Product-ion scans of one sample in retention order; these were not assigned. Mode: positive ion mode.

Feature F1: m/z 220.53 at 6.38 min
132.962  0.11
160.055  0.06
164.022  0.08
174.049  0.12
175.057  0.14
176.006  0.20
177.012  0.11
177.953  0.19
187.958  0.07
189.023  0.61
190.002  0.06
191.000  0.07
192.067  0.17
192.950  0.12
201.997  1.00
202.989  0.81
204.107  0.06
205.136  0.07

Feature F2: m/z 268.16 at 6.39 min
180.083  0.05
194.045  0.07
208.115  0.20
212.092  0.05
222.080  0.24
223.235  0.03
224.021  0.08
232.149  0.08
236.091  0.05
240.211  0.05
250.115  1.00
251.067  0.10

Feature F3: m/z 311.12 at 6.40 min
179.059  0.09
247.127  0.05
249.201  0.10
250.017  0.03
251.122  0.05
265.034  0.11
266.152  0.04
267.032  0.14
275.150  0.09
279.076  0.05
293.069  1.00
294.004  0.17
302.201  0.04

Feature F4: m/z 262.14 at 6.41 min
213.111  0.05
216.094  0.07
218.092  0.11
220.001  0.07
234.132  0.03
244.109  1.00
245.042  0.08

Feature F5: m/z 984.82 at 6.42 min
310.264  0.10
453.225  0.20
467.800  0.19
599.977  0.20
601.979  0.15
677.316  0.11
821.898  0.25
844.489  0.20
878.787  0.10
907.037  0.15
908.336  0.09
909.063  0.11
911.549  0.13
912.218  0.17
937.744  0.10
956.420  0.10
966.151  1.00
966.814  0.15

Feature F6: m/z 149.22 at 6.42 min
85.996  0.10
92.054  0.12
92.984  0.10
102.038  0.04
105.006  0.37
105.910  0.07
106.958  0.65
108.002  0.19
120.934  0.71
122.149  0.08
127.011  0.63
128.132  0.16
130.948  1.00
134.102  0.15

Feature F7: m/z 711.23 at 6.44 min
381.211  0.06
427.023  0.05
482.983  0.11
547.154  0.10
560.327  0.06
667.422  0.29
669.073  0.08
673.074  0.07
675.184  0.16
679.454  0.05
680.055  0.08
688.386  0.05
689.331  0.08
692.382  0.27
693.159  1.00
694.114  0.05
699.129  0.07
701.468  0.08

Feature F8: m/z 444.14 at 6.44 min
355.149  0.05
364.026  0.04
380.111  0.05
381.145  0.04
382.196  0.08
390.989  0.06
398.053  0.11
399.163  0.10
400.028  0.15
401.370  0.05
407.990  0.16
409.031  0.11
412.217  0.04
425.187  0.26
426.089  1.00
426.995  0.41
434.480  0.05
435.057  0.04

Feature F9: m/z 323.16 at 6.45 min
249.216  0.04
261.040  0.09
263.129  0.04
277.028  0.13
279.109  0.15
287.116  0.10
291.100  0.08
295.184  0.05
300.159  0.03
305.115  1.00
306.061  0.14

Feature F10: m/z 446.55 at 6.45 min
364.776  0.05
374.089  0.04
382.107  0.04
382.994  0.06
384.059  0.06
385.115  0.08
393.091  0.05
400.079  0.09
401.175  0.06
402.143  0.18
403.102  0.06
410.086  0.21
410.973  0.28
414.105  0.08
419.108  0.04
428.037  1.00
428.992  0.99
429.941  0.13

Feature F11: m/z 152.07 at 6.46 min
83.008  0.36
84.070  0.07
87.008  0.04
89.033  0.06
93.010  0.05
95.975  0.20
107.103  0.05
107.984  0.08
109.114  0.19
109.983  1.00
111.135  0.12
111.921  0.10
123.949  0.42
124.998  0.19
134.009  0.67
134.987  0.33
137.182  0.11
143.114  0.19

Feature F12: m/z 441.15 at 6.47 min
338.224  0.04
358.246  0.03
361.002  0.03
379.191  0.08
380.162  0.05
381.130  0.06
394.107  0.05
395.056  0.13
396.193  0.13
397.188  0.10
398.275  0.04
404.181  0.06
405.081  0.18
410.432  0.03
413.186  0.03
422.187  0.45
423.100  1.00
424.146  0.29

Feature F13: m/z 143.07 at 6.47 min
59.916  0.06
71.038  0.16
82.871  0.08
85.885  0.03
97.001  0.21
100.029  0.04
101.082  0.07
101.927  0.21
107.062  0.05
110.958  0.43
115.052  0.12
119.857  0.03
124.940  1.00
126.033  0.14
128.092  0.06

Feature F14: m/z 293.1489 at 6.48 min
205.096  0.08
219.104  0.05
231.082  0.08
232.124  0.06
233.106  0.09
247.112  0.21
248.082  0.06
249.096  0.15
250.137  0.03
257.143  0.06
258.021  0.03
261.099  0.08
264.134  0.03
265.112  0.04
274.095  0.25
275.106  1.00
276.214  0.17
293.151  0.30

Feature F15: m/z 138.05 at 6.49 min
68.928  0.03
82.049  0.08
93.093  0.04
93.903  0.04
95.004  0.17
95.951  1.00
97.010  0.17
108.917  0.10
109.931  0.30
110.940  0.27
119.971  0.43
121.091  0.30

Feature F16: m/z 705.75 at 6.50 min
343.333  0.08
547.773  0.07
608.041  0.07
625.018  0.11
633.049  0.08
641.057  0.09
644.061  0.10
661.000  0.12
661.752  0.11
662.508  0.09
669.128  0.23
670.195  0.11
683.304  0.10
687.065  1.00
688.071  0.44
688.911  0.09
695.956  0.08
697.157  0.09

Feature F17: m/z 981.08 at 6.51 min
451.303  0.10
534.102  0.09
573.098  0.19
589.231  0.09
702.401  0.16
703.846  0.09
712.407  0.14
737.962  0.12
841.933  0.28
848.257  0.14
902.203  0.09
934.307  0.08
936.297  0.17
944.310  0.10
962.177  1.00
963.174  0.48
963.873  0.19
971.978  0.10

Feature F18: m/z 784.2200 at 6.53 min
466.149  0.08
475.164  0.07
702.283  0.08
704.207  0.08
720.038  0.08
722.207  0.14
723.993  0.07
730.666  0.17
739.399  0.07
740.300  0.29
748.306  0.17
749.135  0.07
749.687  0.07
761.474  0.09
762.399  0.08
765.502  0.18
766.130  1.00
775.568  0.09

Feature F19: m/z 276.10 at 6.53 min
176.040  0.04
189.121  0.05
190.079  0.04
202.073  0.05
206.051  0.04
212.124  0.05
214.157  0.08
216.062  0.17
217.032  0.05
230.108  0.25
232.050  0.22
234.161  0.04
239.971  0.07
244.170  0.04
248.250  0.10
257.086  0.17
258.115  1.00
258.973  0.13

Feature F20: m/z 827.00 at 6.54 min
349.401  0.15
378.233  0.11
462.355  0.11
573.353  0.24
576.668  0.30
599.728  0.13
633.344  0.15
696.598  0.29
744.101  0.11
765.222  0.14
782.381  0.49
783.087  0.37
790.416  0.21
791.395  0.43
808.143  1.00
808.700  0.72
809.298  0.62
814.371  0.26

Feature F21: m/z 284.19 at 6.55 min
96.113  0.05
127.098  0.05
139.974  0.07
158.103  1.00
170.139  0.16
220.125  0.04
222.179  0.04
224.208  0.06
238.065  0.09
240.081  0.07
248.157  0.10
252.079  0.06
256.072  0.04
266.065  0.66
267.136  0.12
274.899  0.04

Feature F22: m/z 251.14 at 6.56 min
151.951  0.04
205.051  0.05
206.044  0.05
207.134  0.04
215.141  0.05
232.091  0.16
233.084  1.00
234.107  0.07

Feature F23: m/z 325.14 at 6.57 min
211.979  0.05
224.058  0.07
261.207  0.04
263.180  0.05
264.106  0.04
265.156  0.04
268.109  0.87
269.068  0.43
279.174  0.12
280.156  0.04
281.071  0.08
289.061  0.11
290.133  0.06
293.029  0.05
297.044  0.04
306.186  0.09
307.035  1.00
308.093  0.20

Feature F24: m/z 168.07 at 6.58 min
95.026  0.03
98.052  0.06
108.038  0.03
112.080  0.05
122.004  0.07
123.055  0.04
123.869  0.15
125.939  1.00
136.046  0.04
137.983  0.16
140.085  0.10
149.982  0.58
150.959  0.14

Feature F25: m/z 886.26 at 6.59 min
409.979  0.17
442.230  0.12
553.850  0.10
563.944  0.18
602.747  0.14
643.926  0.14
695.099  0.25
717.867  0.23
798.144  0.16
803.827  0.08
806.048  0.17
813.281  0.10
823.191  0.27
836.292  0.22
841.533  0.33
849.944  0.34
867.044  0.44
868.086  1.00

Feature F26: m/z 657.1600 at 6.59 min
539.346  0.07
559.199  0.07
585.105  0.08
594.050  0.05
595.153  0.14
596.204  0.12
603.563  0.06
612.161  0.12
613.150  0.29
620.984  0.32
621.992  0.08
625.414  0.05
637.534  0.09
638.271  0.66
639.094  1.00
640.042  0.13
646.245  0.05
647.845  0.08

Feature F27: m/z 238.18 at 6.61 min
138.098  0.04
161.050  0.03
164.090  0.10
168.012  0.03
178.092  0.17
179.155  0.05
192.057  0.26
192.949  0.08
193.918  0.10
195.135  0.04
196.233  0.07
206.184  0.04
210.054  0.04
220.053  1.00
221.103  0.18

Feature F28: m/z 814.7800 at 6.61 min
420.448  0.06
543.331  0.06
679.100  0.10
683.293  0.06
696.360  0.14
716.455  0.06
717.330  0.08
726.577  0.07
752.207  0.05
768.598  0.07
770.412  0.14
777.307  0.06
778.073  0.08
782.119  0.09
796.163  1.00
797.259  0.40
798.476  0.16
805.086  0.06

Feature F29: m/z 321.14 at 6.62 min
180.070  0.05
207.169  0.05
259.165  0.04
261.160  0.03
262.129  0.03
275.026  0.18
276.117  0.05
277.124  0.11
285.077  0.09
286.227  0.04
289.255  0.05
293.200  0.04
303.150  1.00
304.071  0.12

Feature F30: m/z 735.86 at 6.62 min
386.087  0.12
568.566  0.12
569.475  0.08
603.019  0.08
636.824  0.07
645.560  0.08
673.263  0.13
674.028  0.09
690.046  0.13
691.147  0.24
692.281  0.23
699.037  0.56
700.271  0.23
715.112  0.11
717.085  1.00
718.094  0.48
718.618  0.12
719.224  0.16

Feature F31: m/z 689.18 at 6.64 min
447.183  0.08
582.602  0.09
591.273  0.08
626.140  0.06
626.949  0.06
634.625  0.08
635.387  0.11
643.041  0.06
644.277  0.25
645.488  0.08
652.462  0.21
653.149  0.24
666.938  0.08
670.097  0.29
670.939  1.00
671.655  0.06
672.191  0.14
679.740  0.09

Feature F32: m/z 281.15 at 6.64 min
161.999  0.03
163.099  0.48
181.049  0.29
220.212  0.03
221.008  0.05
223.097  0.04
235.073  0.11
236.272  0.03
237.170  0.12
245.163  0.11
249.092  0.07
253.047  0.03
262.221  0.14
263.143  1.00
264.067  0.16
271.791  0.04

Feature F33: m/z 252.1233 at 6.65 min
206.046  0.04
207.968  0.05
233.101  0.11
234.046  1.00
235.052  0.06

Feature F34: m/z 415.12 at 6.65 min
309.187  0.03
342.323  0.03
351.141  0.05
352.353  0.03
353.069  0.07
354.174  0.05
354.982  0.04
368.288  0.06
369.145  0.09
370.203  0.07
371.142  0.12
372.226  0.05
379.072  0.17
383.093  0.05
387.268  0.06
396.222  0.22
397.105  1.00
398.085  0.22

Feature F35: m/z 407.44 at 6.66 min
318.184  0.03
328.099  0.05
333.185  0.05
345.078  0.08
346.300  0.10
347.162  0.05
348.035  0.04
361.037  0.12
362.153  0.07
363.099  0.14
363.994  0.06
371.014  0.05
372.139  0.05
374.972  0.04
379.063  0.06
389.089  1.00
390.061  0.52
391.293  0.06

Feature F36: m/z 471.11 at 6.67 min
407.269  0.05
408.060  0.05
409.240  0.08
410.060  0.08
411.202  0.05
412.017  0.06
416.962  0.05
424.112  0.07
425.014  0.09
426.157  0.16
427.127  0.17
428.213  0.04
433.911  0.16
434.939  0.24
435.998  0.06
452.208  0.90
453.136  1.00
454.088  0.25

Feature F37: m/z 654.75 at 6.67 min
346.174  0.06
508.252  0.09
564.356  0.06
572.110  0.09
573.986  0.07
592.276  0.10
593.176  0.09
607.921  0.06
609.190  0.09
610.238  0.19
611.346  0.11
618.133  0.15
619.108  0.16
623.484  0.06
636.050  1.00
637.032  0.71
638.224  0.07
646.047  0.09

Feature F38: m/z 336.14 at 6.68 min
120.974  0.17
204.065  0.26
206.170  0.04
232.057  0.05
272.183  0.05
274.147  0.05
276.129  0.07
282.117  0.07
290.113  0.14
291.129  0.04
292.217  0.12
300.158  0.16
301.155  0.04
304.132  0.09
308.103  0.08
317.241  0.06
318.119  1.00
319.125  0.24

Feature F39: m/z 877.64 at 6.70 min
343.163  0.14
365.308  0.14
368.262  0.21
389.345  0.14
444.072  0.19
477.058  0.17
480.951  0.13
666.231  0.19
775.279  0.25
789.903  0.16
796.965  0.24
833.133  0.30
835.854  0.14
836.987  0.12
842.164  0.20
858.990  1.00
859.536  0.42
860.406  0.19

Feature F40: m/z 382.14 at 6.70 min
310.161  0.03
318.020  0.05
320.120  0.06
321.183  0.05
322.018  0.07
336.061  0.18
337.067  0.05
338.126  0.10
346.083  0.13
347.092  0.05
354.240  0.03
364.087  1.00
365.184  0.14
373.064  0.04

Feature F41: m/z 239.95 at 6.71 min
125.008  0.13
165.997  0.07
178.125  0.10
179.083  0.08
180.169  0.11
192.972  0.07
194.063  0.19
195.087  0.11
196.077  0.13
197.028  0.12
203.015  0.11
204.053  0.09
211.182  0.06
212.022  0.08
221.063  0.77
222.045  1.00
223.051  0.19
230.888  0.06

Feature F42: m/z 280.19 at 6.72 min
192.213  0.03
218.177  0.04
220.046  0.07
234.112  0.16
236.183  0.08
244.120  0.06
247.997  0.04
252.072  0.11
262.096  1.00
263.070  0.11

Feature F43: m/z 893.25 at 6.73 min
327.308  0.20
384.323  0.17
440.123  0.18
477.238  0.16
518.076  0.16
626.566  0.18
711.008  0.15
794.038  0.21
805.765  0.18
820.781  0.27
823.936  0.16
831.672  0.41
839.266  0.31
848.528  0.32
860.945  0.18
874.123  0.15
874.786  0.76
875.340  1.00

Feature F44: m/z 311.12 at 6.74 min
224.125  0.03
237.096  0.04
247.110  0.05
249.081  0.09
251.150  0.06
265.048  0.10
266.029  0.03
267.049  0.09
275.086  0.10
276.069  0.03
279.111  0.04
283.237  0.03
293.124  1.00
294.038  0.15

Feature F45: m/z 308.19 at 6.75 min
175.137  0.05
222.059  0.04
227.047  0.06
245.155  0.26
246.177  0.08
248.060  0.08
261.183  0.04
262.093  0.14
263.152  0.09
264.124  0.17
264.955  0.04
272.067  0.08
273.078  0.08
276.149  0.07
280.239  0.06
289.141  0.14
290.118  1.00
291.049  0.33

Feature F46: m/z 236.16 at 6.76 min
136.115  0.04
150.158  0.04
162.127  0.05
174.001  0.04
176.083  0.42
180.019  0.08
190.004  0.13
192.127  0.07
193.070  0.04
194.167  0.15
200.174  0.04
204.140  0.07
206.127  0.13
207.055  0.04
208.060  0.08
218.061  1.00
219.052  0.11
226.853  0.07

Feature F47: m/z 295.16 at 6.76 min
161.036  0.51
162.003  0.04
194.148  0.05
233.117  0.07
234.169  0.08
235.153  0.07
236.070  0.06
237.221  0.04
249.078  0.12
250.141  0.05
251.158  0.09
252.124  0.04
259.027  0.09
263.178  0.05
266.932  0.04
276.109  0.26
277.106  1.00
277.995  0.11

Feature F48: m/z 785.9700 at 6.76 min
309.140  0.12
334.119  0.11
337.243  0.33
425.157  0.15
438.099  0.16
560.909  0.14
699.576  0.22
706.031  0.16
712.303  0.19
741.248  0.30
742.307  0.11
745.654  0.13
748.916  0.23
750.471  0.19
767.115  0.88
768.144  1.00
769.264  0.57
776.910  0.26

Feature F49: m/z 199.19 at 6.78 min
80.940  0.05
83.022  0.06
83.909  0.07
86.003  0.09
95.025  0.06
96.932  0.08
122.034  0.06
125.075  0.05
139.141  0.10
142.981  0.06
153.097  0.14
154.083  0.07
156.971  0.08
157.918  0.28
163.141  0.05
170.942  0.24
181.016  1.00
182.118  0.19

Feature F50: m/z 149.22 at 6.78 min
67.051  0.12
86.996  0.17
92.871  0.04
104.999  0.08
107.053  0.85
108.052  0.04
118.921  0.08
120.960  1.00
125.842  0.12
127.064  0.15
127.946  0.07
130.861  0.99
132.174  0.18
134.130  0.07

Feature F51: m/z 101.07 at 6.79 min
56.049  0.04
59.904  1.00
73.053  0.09
74.020  0.19
82.991  0.43
84.025  0.18

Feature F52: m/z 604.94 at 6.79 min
448.100  0.04
533.032  0.04
542.081  0.09
543.328  0.07
544.379  0.04
558.472  0.04
559.553  0.06
560.263  0.16
561.067  0.15
568.190  0.11
569.040  0.17
572.080  0.04
573.232  0.04
586.182  0.75
587.126  1.00
588.195  0.17
595.836  0.12
596.784  0.05

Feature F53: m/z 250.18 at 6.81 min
141.994  0.10
188.129  0.03
190.036  0.06
204.055  0.11
205.109  0.03
206.158  0.08
207.973  0.11
214.061  0.04
221.974  0.06
232.016  1.00
233.000  0.13

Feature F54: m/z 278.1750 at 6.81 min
188.085  0.05
190.999  0.04
204.140  0.11
214.133  0.04
216.078  0.07
218.225  0.14
219.183  0.08
220.103  0.05
232.050  0.24
233.043  0.06
234.089  0.19
236.061  0.09
242.079  0.11
246.108  0.08
250.309  0.08
260.164  1.00
261.074  0.21
268.775  0.08

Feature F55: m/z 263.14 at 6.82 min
176.124  0.04
203.069  0.05
217.056  0.12
218.134  0.05
219.074  0.07
220.150  0.04
221.059  0.07
227.150  0.06
235.051  0.06
244.184  0.11
245.129  1.00
246.120  0.11
253.920  0.03

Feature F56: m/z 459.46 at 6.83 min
363.209  0.03
378.985  0.05
395.089  0.06
397.205  0.10
398.172  0.03
399.226  0.06
400.108  0.06
413.129  0.15
414.156  0.05
415.188  0.14
416.150  0.13
423.067  0.23
424.086  0.15
427.264  0.05
441.093  1.00
442.144  0.58
443.165  0.05
450.417  0.04

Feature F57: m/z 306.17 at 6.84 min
216.843  0.04
219.139  0.05
232.036  0.04
242.207  0.04
244.215  0.07
246.053  0.07
260.114  0.14
261.079  0.08
262.096  0.15
263.242  0.05
270.186  0.06
271.032  0.06
274.108  0.07
278.024  0.07
287.102  0.14
288.049  1.00
289.098  0.33
297.146  0.06

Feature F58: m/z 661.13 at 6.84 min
265.070  0.07
515.267  0.06
561.119  0.07
563.198  0.08
581.220  0.07
589.284  0.08
598.981  0.10
600.445  0.12
606.713  0.10
616.283  0.27
617.294  0.19
624.104  0.12
624.946  0.29
625.840  0.08
642.209  0.50
643.144  1.00
644.070  0.19
651.598  0.07

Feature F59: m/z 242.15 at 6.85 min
99.935  0.06
168.198  0.03
180.099  0.09
182.178  0.19
196.066  0.17
197.142  0.05
198.015  0.06
199.068  0.07
200.054  0.10
206.105  0.17
207.089  0.03
210.133  0.08
212.833  0.03
214.047  0.07
224.035  1.00
225.057  0.21

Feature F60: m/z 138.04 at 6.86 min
81.959  0.11
82.989  0.06
95.963  1.00
96.905  0.13
98.096  0.03
109.988  0.37
111.068  0.04
119.937  0.32
121.035  0.06

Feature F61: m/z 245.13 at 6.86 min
117.993  0.09
144.954  0.22
147.086  0.05
158.056  1.00
182.160  0.05
184.147  0.17
185.193  0.17
199.087  0.41
200.021  0.04
201.056  0.21
203.075  0.06
209.239  0.06
212.955  0.04
217.165  0.16
226.039  0.06
227.073  0.92
228.033  0.26
230.171  0.09

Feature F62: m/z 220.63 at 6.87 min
160.062  0.05
160.975  0.04
162.019  0.04
163.948  0.09
174.076  0.06
175.033  0.08
175.997  0.09
177.132  0.09
177.932  0.09
179.054  0.06
192.004  0.11
193.125  0.07
202.003  0.46
203.077  1.00
204.001  0.09
205.015  0.06
211.031  0.05
212.053  0.04

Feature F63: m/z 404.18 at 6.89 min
164.016  0.08
196.061  0.10
255.085  0.20
285.068  0.27
286.185  0.05
300.206  0.05
303.092  0.43
342.141  0.07
345.153  0.06
358.115  0.11
359.133  0.38
360.228  0.22
368.018  0.11
369.011  0.11
376.135  0.05
385.435  0.08
386.127  1.00
387.082  0.37

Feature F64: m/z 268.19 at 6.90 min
194.142  0.09
206.169  0.05
208.141  0.07
222.122  0.29
224.073  0.05
232.133  0.09
233.194  0.04
236.147  0.06
240.221  0.03
250.112  1.00
251.050  0.11

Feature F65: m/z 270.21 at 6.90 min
152.175  0.04
175.166  0.05
196.113  0.04
209.150  0.04
210.168  0.09
224.055  0.10
225.134  0.05
226.043  0.06
228.133  0.05
234.176  0.11
235.116  0.03
242.184  0.06
252.099  1.00
253.110  0.15
261.239  0.05

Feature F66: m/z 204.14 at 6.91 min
92.958  0.20
94.930  0.04
107.047  0.09
109.012  0.08
112.914  0.07
126.051  0.09
126.986  0.05
134.977  0.62
142.977  0.07
143.942  0.04
153.034  0.07
167.985  0.10
169.045  0.86
172.023  0.04
176.169  0.07
186.032  1.00
187.009  0.47
189.077  0.04

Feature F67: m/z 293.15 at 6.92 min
231.030  0.05
232.143  0.03
233.083  0.05
234.112  0.03
247.055  0.08
248.049  0.04
249.127  0.08
265.244  0.03
274.228  0.10
275.133  1.00
276.079  0.08

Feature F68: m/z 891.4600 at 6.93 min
415.225  0.05
453.021  0.06
486.214  0.08
669.242  0.09
687.056  0.09
703.427  0.06
711.416  0.06
746.011  0.15
811.337  0.16
829.187  0.17
847.308  0.17
855.185  0.22
855.818  0.06
863.210  0.07
872.617  0.14
873.166  1.00
874.288  0.13
881.899  0.09

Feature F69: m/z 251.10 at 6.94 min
208.036  0.05
232.100  0.04
233.072  1.00

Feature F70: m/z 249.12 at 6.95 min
151.996  0.07
174.108  0.03
176.026  0.03
189.027  0.08
190.102  0.04
203.056  0.18
204.161  0.09
205.092  0.08
206.954  0.04
207.990  0.04
213.134  0.04
216.998  0.03
220.142  0.05
221.103  0.03
230.119  0.28
231.009  1.00
231.986  0.11
239.900  0.07

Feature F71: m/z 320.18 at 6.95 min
220.119  0.05
221.058  0.04
230.152  0.04
232.088  0.03
246.152  0.04
258.180  0.11
260.057  0.09
274.075  0.11
275.160  0.04
276.106  0.19
284.053  0.08
285.121  0.05
288.125  0.05
292.116  0.04
302.150  1.00
303.063  0.22

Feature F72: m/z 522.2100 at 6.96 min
441.066  0.03
442.202  0.07
460.236  0.06
468.104  0.04
471.934  0.04
476.271  0.07
477.145  0.11
478.176  0.18
484.854  0.04
486.134  0.21
487.155  0.13
490.182  0.04
503.336  0.13
504.192  1.00
505.189  0.26
508.480  0.04
512.918  0.06

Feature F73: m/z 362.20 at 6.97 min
208.027  0.06
223.989  0.04
242.075  0.09
272.042  0.08
300.233  0.06
302.072  0.06
316.216  0.11
317.198  0.06
318.074  0.18
319.130  0.04
326.054  0.09
326.931  0.05
330.142  0.04
334.155  0.06
344.086  1.00
345.117  0.33

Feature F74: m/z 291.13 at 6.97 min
228.088  0.04
229.101  0.09
230.079  0.05
231.068  0.08
232.112  0.04
244.164  0.04
245.133  0.09
246.073  0.06
247.195  0.13
255.059  0.05
263.114  0.05
272.123  0.20
273.144  1.00
274.077  0.20
291.131  0.21

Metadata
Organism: Spheciospongia vesparium
Instrument: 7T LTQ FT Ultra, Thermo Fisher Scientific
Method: reverse phase LC, positive ESI, FT-ICR
Treatment: inhalant reef water
Material: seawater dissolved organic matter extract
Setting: near-shore hard bottom reef
Dataset: MetaboLights MTBLS281 - GNPS Sponge exhalent seawater contains a unique chemical profile of dissolved organic matter
